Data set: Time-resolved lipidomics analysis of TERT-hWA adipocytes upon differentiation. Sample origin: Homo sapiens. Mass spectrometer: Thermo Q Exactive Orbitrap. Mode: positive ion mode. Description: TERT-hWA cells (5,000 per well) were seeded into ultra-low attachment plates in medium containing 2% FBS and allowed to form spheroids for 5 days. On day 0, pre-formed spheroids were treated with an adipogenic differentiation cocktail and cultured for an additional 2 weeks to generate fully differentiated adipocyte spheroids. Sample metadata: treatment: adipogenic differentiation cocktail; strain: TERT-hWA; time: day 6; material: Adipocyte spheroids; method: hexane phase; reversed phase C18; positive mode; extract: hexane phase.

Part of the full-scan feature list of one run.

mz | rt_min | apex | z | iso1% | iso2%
843.7056 | 15.88 | 2.2e5 | 1 | 56 | -
317.3053 | 15.88 | 4.3e4 | - | - | -
296.2437 | 15.88 | 3.6e4 | - | - | -
402.3585 | 15.88 | 3.6e4 | - | - | -
838.7524 | 15.93 | 1.5e5 | - | - | -
615.4885 | 15.93 | 4.5e4 | - | - | -
329.1579 | 15.93 | 3.7e4 | - | - | -
381.3415 | 15.93 | 3.6e4 | - | - | -
867.7060 | 15.97 | 1.7e5 | - | - | -
862.7506 | 15.97 | 1.4e5 | - | - | -
415.2730 | 15.97 | 8.2e4 | - | - | -
888.7665 | 15.97 | 8.0e4 | - | - | -
893.7222 | 15.97 | 7.3e4 | 1 | 62 | -
256.0796 | 15.97 | 3.7e4 | - | - | -
790.6927 | 16.02 | 1.5e5 | 1 | 57 | -
820.7790 | 16.02 | 3.9e4 | - | - | -
312.2530 | 16.02 | 3.8e4 | - | - | -
293.2095 | 16.02 | 3.7e4 | - | - | -
834.6415 | 16.06 | 1.4e5 | 1 | 58 | -
855.5701 | 16.06 | 9.2e4 | - | - | -
839.5964 | 16.06 | 8.8e4 | - | - | -
842.6938 | 16.06 | 5.6e4 | - | - | -
332.3316 | 16.06 | 4.5e4 | - | - | -
751.5649 | 16.06 | 4.2e4 | - | - | -
838.6943 | 16.11 | 7.2e4 | - | - | -
843.6488 | 16.11 | 6.8e4 | 1 | 61 | -
639.5354 | 16.11 | 5.6e4 | - | - | -
837.7369 | 16.11 | 4.4e4 | - | - | -
304.3003 | 16.11 | 4.0e4 | - | - | -
731.5596 | 16.15 | 1.2e5 | - | - | -
868.7093 | 16.15 | 1.1e5 | - | - | -
738.6566 | 16.15 | 8.6e4 | - | - | -
658.6121 | 16.15 | 6.2e4 | - | - | -
280.1758 | 16.15 | 3.4e4 | - | - | -
692.6200 | 16.20 | 1.5e5 | 1 | 50 | -
884.6201 | 16.20 | 1.0e5 | - | - | -
664.5886 | 16.24 | 2.2e5 | 1 | 49 | -
685.5180 | 16.24 | 1.5e5 | 1 | 49 | -
545.4578 | 16.24 | 6.3e4 | - | - | -
288.2172 | 16.24 | 4.4e4 | - | - | -
